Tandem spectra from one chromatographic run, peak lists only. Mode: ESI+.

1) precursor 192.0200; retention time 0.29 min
[
62.982 82
74.060 5
84.081 4
133.064 5
146.019 6
147.003 17
148.964 10
162.014 4
173.030 4
174.014 85
174.998 61
192.024 100
]

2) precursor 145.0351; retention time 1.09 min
[
56.965 5
84.960 19
97.008 8
98.060 4
118.065 15
121.966 12
122.019 100
]

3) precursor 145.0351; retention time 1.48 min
[
84.960 13
97.007 10
121.966 10
122.019 100
]

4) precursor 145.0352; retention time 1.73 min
[
84.960 20
97.007 6
121.966 11
122.019 100
]

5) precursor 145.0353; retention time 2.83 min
[
62.929 5
84.960 11
97.008 7
121.966 21
122.019 100
]

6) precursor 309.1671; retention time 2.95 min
[
59.003 12
81.027 13
109.094 15
140.848 13
171.172 14
200.789 16
235.205 15
239.158 14
309.168 100
]

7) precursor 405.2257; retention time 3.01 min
[
52.957 5
70.065 14
72.081 12
83.097 7
86.097 14
100.975 7
136.841 7
173.129 7
244.088 7
375.136 8
405.225 100
]

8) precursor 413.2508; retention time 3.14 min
[
70.065 10
86.096 17
182.117 9
307.689 7
413.250 100
]

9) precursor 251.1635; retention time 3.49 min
[
137.181 7
187.148 13
205.159 15
229.075 11
251.162 100
]

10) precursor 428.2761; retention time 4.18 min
[
81.070 5
92.063 4
95.086 7
107.086 5
109.101 5
147.116 5
159.117 5
169.101 7
173.036 4
203.180 7
253.195 7
307.167 4
428.276 100
]

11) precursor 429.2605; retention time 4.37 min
[
89.120 5
161.130 5
411.251 12
429.258 100
]

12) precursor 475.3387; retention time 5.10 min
[
52.947 1
80.948 2
82.945 11
83.048 2
239.180 2
475.338 100
]

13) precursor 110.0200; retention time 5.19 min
[
67.054 6
77.999 12
87.004 100
96.009 8
]

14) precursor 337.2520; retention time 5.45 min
[
95.086 5
121.102 5
145.101 10
185.133 6
186.235 5
209.132 11
225.163 6
227.143 17
237.163 7
255.175 10
309.256 9
319.242 36
337.254 100
]

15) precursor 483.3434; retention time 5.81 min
[
53.004 2
136.854 2
155.011 3
184.073 21
257.320 3
320.779 3
423.185 3
483.345 100
]

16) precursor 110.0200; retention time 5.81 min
[
67.055 5
72.937 5
77.999 12
87.004 100
96.009 11
]

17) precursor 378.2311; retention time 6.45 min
[
319.194 13
337.205 100
338.209 10
355.216 18
]

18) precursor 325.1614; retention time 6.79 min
[
67.055 4
82.065 13
121.101 4
252.269 11
264.268 100
265.272 32
279.155 9
325.162 18
]

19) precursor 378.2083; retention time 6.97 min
[
335.166 35
337.182 100
338.184 14
355.193 42
356.196 5
]

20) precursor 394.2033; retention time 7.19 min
[
56.038 5
123.044 100
124.048 5
139.118 6
340.994 6
371.186 10
375.290 31
376.293 12
]

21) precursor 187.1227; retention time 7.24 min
[
88.021 17
122.964 5
128.897 3
187.123 100
]

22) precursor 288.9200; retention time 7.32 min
[
90.977 100
120.049 6
220.935 35
]

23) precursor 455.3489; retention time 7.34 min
[
50.865 5
56.242 5
59.220 6
59.840 5
89.408 6
97.704 6
143.216 7
146.617 6
165.091 26
194.183 7
275.547 8
455.351 100
]

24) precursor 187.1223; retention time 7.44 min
[
66.048 2
83.086 3
83.874 2
88.021 19
122.965 14
187.122 100
]

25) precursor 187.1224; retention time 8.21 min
[
74.903 1
88.022 13
122.964 3
187.122 100
]

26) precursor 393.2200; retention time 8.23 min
[
307.134 17
309.150 25
311.166 22
327.161 11
329.177 100
347.188 31
]

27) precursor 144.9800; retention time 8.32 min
[
62.929 18
103.955 12
121.966 100
144.982 4
]

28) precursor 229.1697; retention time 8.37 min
[
91.113 2
229.170 100
]

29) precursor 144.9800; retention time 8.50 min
[
62.929 17
103.955 13
121.966 100
]

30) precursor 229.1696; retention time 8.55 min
[
228.174 11
228.232 7
229.147 5
229.169 100
229.233 3
]

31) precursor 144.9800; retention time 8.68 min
[
62.929 18
103.955 12
121.966 100
144.982 4
]

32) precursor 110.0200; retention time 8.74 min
[
69.045 8
77.999 17
87.004 100
93.045 4
96.009 11
]

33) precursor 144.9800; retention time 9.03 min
[
62.929 19
103.955 12
121.966 100
144.982 4
]

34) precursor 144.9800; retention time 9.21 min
[
62.929 19
103.955 13
121.966 100
144.982 4
]

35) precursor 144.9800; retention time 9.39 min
[
62.929 21
103.955 13
121.966 100
144.982 4
]

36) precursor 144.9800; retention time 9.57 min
[
62.929 20
103.955 13
120.965 4
121.966 100
]

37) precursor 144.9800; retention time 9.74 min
[
62.929 22
103.955 12
120.965 5
121.966 100
]

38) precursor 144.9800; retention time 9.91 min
[
62.929 18
103.955 14
121.966 100
144.982 5
]

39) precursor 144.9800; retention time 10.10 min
[
62.929 18
103.955 12
121.966 100
]

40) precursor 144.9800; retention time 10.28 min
[
62.929 20
103.955 16
121.966 100
]

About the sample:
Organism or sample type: Rattus norvegicus
MS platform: Q Exactive
Preparation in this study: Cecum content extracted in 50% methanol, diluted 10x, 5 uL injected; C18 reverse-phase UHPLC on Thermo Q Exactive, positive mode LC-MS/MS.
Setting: site NY
Material: cecum
Method: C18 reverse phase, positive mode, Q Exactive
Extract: 50% MeOH
Study: CMI - SEED - Cecum Metabolomics
